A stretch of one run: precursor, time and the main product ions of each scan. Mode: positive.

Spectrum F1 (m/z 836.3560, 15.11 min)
# 50-100%
399.156 666.265
# 20-50%
456.223 667.312
# 5-20%
286.173 400.113 438.266 457.213 551.232 703.395 721.351 722.419
# 0-5%
381.130 410.172 439.272 723.248 739.312 800.401

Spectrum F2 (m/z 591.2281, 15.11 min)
# 50-100%
387.204 555.248 563.215 572.204 573.266
# 20-50%
403.148 546.211 562.215 574.138
# 5-20%
331.123 359.163 460.153 477.292 524.276 544.147 547.292 554.261 564.145

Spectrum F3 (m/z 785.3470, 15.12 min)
# 50-100%
688.340 757.363 767.370
# 20-50%
689.380 716.236 758.376 766.264 768.381
# 5-20%
507.278 518.243 575.319 619.211 671.348 673.251 717.324 739.293 740.366 756.239

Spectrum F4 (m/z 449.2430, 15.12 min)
# 50-100%
279.155 318.130
# 20-50%
171.025 403.277 431.216
# 5-20%
205.052 280.157 290.144 319.078 336.180 346.122
# 0-5%
143.027 273.137 337.213 432.314

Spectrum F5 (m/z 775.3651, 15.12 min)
# 50-100%
661.378
# 20-50%
604.332 662.411
# 5-20%
340.258 394.101 425.122 436.061 482.248 523.163 533.253 547.286 548.283 589.252 590.338 605.375 757.180 758.248 759.465

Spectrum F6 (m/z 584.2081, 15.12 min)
# 50-100%
395.144 555.244 556.218 565.274 566.291
# 20-50%
453.148 469.162 471.221 538.089 541.188 548.196
# 5-20%
448.284 452.117 494.087 501.230 520.231 539.122 557.229

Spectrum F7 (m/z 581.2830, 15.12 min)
# 50-100%
563.257 564.251
# 20-50%
325.208 469.111 553.284 554.208
# 5-20%
353.074 417.062 453.762 456.235 466.200 468.141 527.740 535.162 536.131 545.457 546.164 565.129

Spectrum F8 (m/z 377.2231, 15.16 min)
# 50-100%
289.140 359.188
# 20-50%
230.068 290.113 341.199 360.147
# 5-20%
148.128 166.141 184.075 231.077 243.106 274.081 291.083 292.165 329.145 331.225 342.166 349.193

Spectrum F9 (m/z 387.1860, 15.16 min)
# 50-100%
340.158 358.157 359.224 368.178 369.159
# 20-50%
228.129 257.166 293.103 299.174 339.184 341.223 342.133 357.146 360.161 370.136
# 5-20%
274.117 314.120 343.201

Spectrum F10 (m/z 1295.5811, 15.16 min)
# 50-100%
1277.519 1278.537
# 5-20%
677.235 847.430 866.258 910.546 978.511 1054.502 1125.428 1164.473 1167.522 1182.459 1183.467 1250.760 1267.556 1268.484 1276.589
# 0-5%
865.350

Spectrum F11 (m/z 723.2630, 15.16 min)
# 50-100%
704.242 705.301
# 20-50%
611.096 666.226 667.282 694.330 706.389
# 5-20%
478.191 508.227 610.147 665.306 678.272 686.179 688.348 693.257 695.379 696.247 707.645

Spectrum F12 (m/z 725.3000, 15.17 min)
# 50-100%
706.261 707.233
# 20-50%
611.227 667.475 681.186 688.233 696.239 708.225
# 5-20%
460.162 509.306 610.190 622.111 626.232 636.984 664.441 668.443 698.107 715.224

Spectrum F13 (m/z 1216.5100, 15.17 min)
# 50-100%
836.342
# 20-50%
837.337
# 5-20%
399.214 456.191 666.315
# 0-5%
721.288 818.386 949.441 1101.498 1198.457

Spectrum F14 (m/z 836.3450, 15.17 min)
# 50-100%
399.190 666.325
# 20-50%
456.171 667.317
# 5-20%
286.118 400.203 438.175 457.219 551.249 721.300 722.347 723.282
# 0-5%
341.174 381.273 439.161 703.275 739.280 818.335

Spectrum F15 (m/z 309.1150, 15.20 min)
# 50-100%
281.122
# 20-50%
263.058 278.096 282.084 291.123
# 5-20%
211.116 250.059 251.019 253.152 264.119 279.118 280.182 292.117
# 0-5%
235.099 239.002 276.030 277.150

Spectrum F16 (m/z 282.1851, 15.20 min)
# 50-100%
86.052 163.076 225.170 238.997 253.184 254.040 263.147 264.094
# 20-50%
135.100 197.176 198.026 223.010 226.128 236.090 237.050 240.081 252.161 265.162

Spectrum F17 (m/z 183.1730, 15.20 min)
# 50-100%
138.143 155.145
# 5-20%
70.064 127.099 139.085 156.176
# 0-5%
86.012

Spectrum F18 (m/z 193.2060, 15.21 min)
# 50-100%
175.127
# 20-50%
105.094 107.057
# 5-20%
70.057 87.118 95.021 133.023 138.115 152.072 165.001 166.108 176.050
# 0-5%
111.118 135.148 136.948 147.159 150.185 151.050

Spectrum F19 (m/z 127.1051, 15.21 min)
# 50-100%
99.082
# 20-50%
82.062
# 5-20%
69.954 98.110
# 0-5%
71.048 99.888

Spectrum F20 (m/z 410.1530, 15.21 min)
# 50-100%
309.097 382.162 392.158
# 20-50%
310.078 364.138
# 5-20%
291.073 348.057 365.175 366.127 380.221 381.225 383.203 391.219 393.122
# 0-5%
327.143 330.116 350.158 363.076

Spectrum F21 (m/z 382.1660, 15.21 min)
# 50-100%
309.085
# 20-50%
310.005 364.153
# 5-20%
365.125
# 0-5%
291.049 292.092 297.018 310.746 312.389 335.082 353.320 355.245 363.227 366.205

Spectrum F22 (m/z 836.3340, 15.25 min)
# 50-100%
399.196 666.282
# 20-50%
400.122 456.159 667.290 721.254
# 5-20%
286.151 341.145 438.266 457.130 551.253 703.342 722.264 723.230
# 0-5%
353.242 381.213 665.367 818.434

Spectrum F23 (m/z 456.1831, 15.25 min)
# 50-100%
286.099 341.113
# 20-50%
287.119 438.154
# 5-20%
171.039 266.139 284.121 322.996 342.060 399.146 420.345
# 0-5%
173.129 313.276 359.341 437.352 439.272

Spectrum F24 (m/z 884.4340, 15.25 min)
# 50-100%
770.382 856.452 866.427
# 20-50%
713.374 714.341 771.418 855.462 867.432
# 5-20%
573.238 600.328 601.335 602.266 669.387 696.334 753.423 769.565 782.406 857.542

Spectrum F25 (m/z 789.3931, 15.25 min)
# 50-100%
601.311
# 20-50%
573.326 602.354
# 5-20%
488.228 574.357 583.268
# 0-5%
318.039 403.265 431.174 460.248 489.146 714.364

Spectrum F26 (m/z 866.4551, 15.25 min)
# 50-100%
566.207 753.397 781.381 838.378 839.436
# 20-50%
548.141 651.300 652.332 679.360 696.233 754.419 848.493
# 5-20%
378.352 509.315 583.334 713.244 719.214 849.536

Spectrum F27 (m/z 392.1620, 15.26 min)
# 50-100%
291.075
# 20-50%
292.009 309.107 374.070
# 5-20%
263.089 293.025 310.054 346.107 348.323 375.037
# 0-5%
264.077 281.149 293.971 329.969 347.064

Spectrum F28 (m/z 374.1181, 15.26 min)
# 50-100%
330.185 331.088 346.085
# 20-50%
247.156 282.112 302.131 310.084 332.138 347.101
# 5-20%
274.092 275.080 283.027 285.072 287.072 300.108 301.163 303.096 328.117

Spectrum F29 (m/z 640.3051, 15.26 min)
# 50-100%
444.274 622.354
# 20-50%
387.228 426.275 491.200 509.265
# 5-20%
295.255 313.140 388.093 408.217 409.112 427.226 445.170 492.088 543.307 553.337 604.415 623.363

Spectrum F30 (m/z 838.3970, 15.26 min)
# 50-100%
567.261 820.395 821.372
# 20-50%
568.239 810.451
# 5-20%
339.266 452.274 592.293 610.307 611.297 622.284 628.198 668.284 723.407 725.339 727.316 811.494 822.438

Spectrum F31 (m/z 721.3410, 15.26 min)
# 50-100%
703.238
# 20-50%
608.272 673.209 693.124 694.307 702.263 704.229
# 5-20%
609.300 622.364 623.267 647.373 659.337 675.304 685.203 686.226 692.253 712.129 712.768

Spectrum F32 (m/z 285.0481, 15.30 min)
# 50-100%
267.113
# 5-20%
268.043

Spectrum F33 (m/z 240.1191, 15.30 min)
# 50-100%
195.111 222.132
# 20-50%
196.067 211.061 212.084
# 5-20%
169.064 170.142 184.102 197.083 212.993 221.102 222.918
# 0-5%
121.016 180.012 198.131 214.011

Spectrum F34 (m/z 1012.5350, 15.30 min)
# 50-100%
994.492
# 20-50%
995.506
# 5-20%
797.456 881.391 884.409 899.508 910.540 984.460 985.494
# 0-5%
601.333 753.335 771.387 824.396 842.412 866.405 900.355 941.448 967.536

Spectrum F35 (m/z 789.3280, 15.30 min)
# 50-100%
601.324
# 20-50%
602.344
# 5-20%
431.201 488.222 573.303 574.360
# 0-5%
460.196 489.181 583.416

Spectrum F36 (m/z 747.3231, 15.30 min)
# 50-100%
719.321
# 20-50%
634.255 650.311 729.293
# 5-20%
436.211 519.257 551.265 577.248 632.437 635.347 649.369 651.527 700.185 701.227 718.478 720.359 728.315 730.281

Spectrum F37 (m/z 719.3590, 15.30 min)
# 50-100%
650.342
# 20-50%
651.400
# 5-20%
436.230 554.282 606.227 622.289 691.275 701.308
# 0-5%
323.095 367.255 408.355 409.190 437.186 537.308 607.303 623.315 648.274 702.329

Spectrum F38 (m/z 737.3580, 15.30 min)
# 50-100%
467.190 550.334
# 20-50%
385.235 522.274 652.260 663.376 720.388
# 5-20%
386.253 436.250 437.317 468.234 482.208 551.180 554.259 566.319 668.329 693.268 719.402

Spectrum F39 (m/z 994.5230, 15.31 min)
# 50-100%
966.540 976.439
# 20-50%
676.351 881.388 882.400 923.445 967.503 977.488
# 5-20%
506.119 547.293 564.291 677.314 807.451 864.366 866.372 909.340 924.480 958.535

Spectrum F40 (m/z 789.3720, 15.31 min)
# 50-100%
601.277
# 20-50%
573.286 602.330
# 5-20%
488.268 574.312
# 0-5%
318.194 431.254 489.191 714.369 771.337

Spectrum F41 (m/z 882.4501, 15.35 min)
# 50-100%
769.366
# 20-50%
712.361 854.427
# 5-20%
573.289 599.284 601.295 770.415
# 0-5%
488.217 571.251 768.283 855.475 864.387

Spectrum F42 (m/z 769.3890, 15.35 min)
# 50-100%
599.273 712.345
# 20-50%
460.196 488.262 571.265 600.313 713.347
# 5-20%
282.221 452.251 461.176 470.241 489.234 572.304 583.306 656.271 741.366 742.390 751.402

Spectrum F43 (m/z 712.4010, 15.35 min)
# 50-100%
599.265
# 20-50%
600.272
# 5-20%
431.166 571.344 572.318 684.350
# 0-5%
282.174 318.148 403.248 452.389 685.314

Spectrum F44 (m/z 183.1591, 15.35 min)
# 50-100%
138.132 155.180
# 5-20%
69.983 127.069 139.168 156.137
# 0-5%
86.096

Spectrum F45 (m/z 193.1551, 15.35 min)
# 50-100%
175.184
# 20-50%
105.082 107.082 166.128
# 5-20%
70.034 81.024 87.098 133.108 135.093 138.100 150.114 151.066 152.020 164.091 165.055
# 0-5%
119.057 136.128 148.952

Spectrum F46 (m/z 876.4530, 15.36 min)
# 50-100%
706.350 763.368 791.348
# 20-50%
593.262 595.301 707.438 723.367 764.296 792.306
# 5-20%
446.215 594.313 596.270 666.289 667.417 724.421 749.366 777.340 858.393

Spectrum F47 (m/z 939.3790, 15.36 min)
# 50-100%
723.297 811.301 882.375
# 20-50%
655.306 698.305 724.384 812.354 883.357 921.330
# 5-20%
553.217 610.343 638.310 641.334 656.270 708.273 751.358 769.251 864.290

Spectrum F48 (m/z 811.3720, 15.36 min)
# 50-100%
595.298 754.322
# 20-50%
527.403 596.275 641.312 642.254 698.297 736.290 755.293 793.307
# 5-20%
482.266 494.265 510.127 623.346 707.403 708.332 767.356 794.303

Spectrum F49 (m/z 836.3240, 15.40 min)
# 50-100%
399.158 666.293
# 20-50%
400.219 456.100 551.251 667.278
# 5-20%
286.070 341.184 381.151 438.200 551.936 703.340 704.407 721.270 722.435 723.352
# 0-5%
284.133 740.347

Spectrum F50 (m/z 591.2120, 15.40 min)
# 50-100%
562.252 563.299 572.218 573.290 574.234
# 20-50%
445.094 459.159 475.144 502.184 544.221 545.166 546.219 554.172 555.318 564.293
# 5-20%
447.315 547.242 548.281

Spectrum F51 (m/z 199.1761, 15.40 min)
# 50-100%
86.088 136.106
# 20-50%
153.089 154.076 171.136 181.175
# 5-20%
68.042 143.135 170.153 172.142 182.077
# 0-5%
86.987 128.046 137.057 144.054 154.950 156.113 158.177

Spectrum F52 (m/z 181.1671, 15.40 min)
# 50-100%
86.097 153.056
# 5-20%
70.051 113.076 136.129 154.046 165.061
# 0-5%
67.994 112.051 113.969 138.125 167.014

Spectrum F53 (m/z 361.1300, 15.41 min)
# 50-100%
225.109 269.040 287.055
# 20-50%
317.123
# 5-20%
150.072 224.166 243.088 343.121
# 0-5%
132.068 225.738 269.864 305.114 332.227 333.183

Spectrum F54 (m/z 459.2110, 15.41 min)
# 50-100%
269.089 343.072 431.193 440.254 441.217 442.156
# 20-50%
132.074 150.090 325.127 430.208 432.128
# 5-20%
225.108 327.084 344.075 385.111 412.195 416.122 423.208

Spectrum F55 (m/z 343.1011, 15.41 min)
# 50-100%
269.108 325.128
# 20-50%
132.033 299.133
# 5-20%
149.966 314.076 315.104
# 0-5%
151.012 225.005 228.275 241.977 283.347 284.867 300.219 301.028 302.003 325.857

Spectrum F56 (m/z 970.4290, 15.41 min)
# 50-100%
522.225 952.334
# 20-50%
494.317 839.288 857.227 891.121 925.442 926.310 927.318 935.388 942.257 953.373
# 5-20%
450.955 514.213 523.316 789.984 873.569 943.130

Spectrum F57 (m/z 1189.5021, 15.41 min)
# 50-100%
1171.401 1172.405
# 5-20%
1153.500 1161.419 1162.425 1170.524
# 0-5%
676.284 718.458 777.301 794.349 795.035 945.323 962.182 1075.458 1114.786 1119.339 1143.575 1154.558

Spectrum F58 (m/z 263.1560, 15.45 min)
# 50-100%
206.152 207.108 235.111
# 5-20%
180.134 205.196 208.088 217.132 221.130 234.091 236.094 245.104
# 0-5%
193.173 195.126 218.134 222.097 223.091 232.073 233.070

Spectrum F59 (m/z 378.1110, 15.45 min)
# 50-100%
263.088 291.117
# 20-50%
292.104 316.130
# 5-20%
247.071 264.056 281.130 317.096 332.097 350.145 359.152 360.122 361.108
# 0-5%
247.984 307.139 333.114 334.171 349.134

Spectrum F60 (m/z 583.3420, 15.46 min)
# 50-100%
565.274
# 20-50%
520.211 537.301 555.344 566.316
# 5-20%
395.254 407.201 426.271 452.229 454.331 470.227 471.172 480.301 508.287 521.265 538.288 556.325
# 0-5%
469.259

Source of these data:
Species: Trichophyton erinacei
MS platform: Orbitrap Fusion
Study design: Culture broth extracts of the dermatophyte Trichophyton erinacei type strain were profiled by LC-MS and molecular networking to detect beta-lactam antibiotics. A pure penicillin G standard was run for comparison.
Strain: IMI 101051
Extract: HP-20 resin, acetone eluate
Material: culture broth extract
Medium: Sabouraud dextrose broth
Project: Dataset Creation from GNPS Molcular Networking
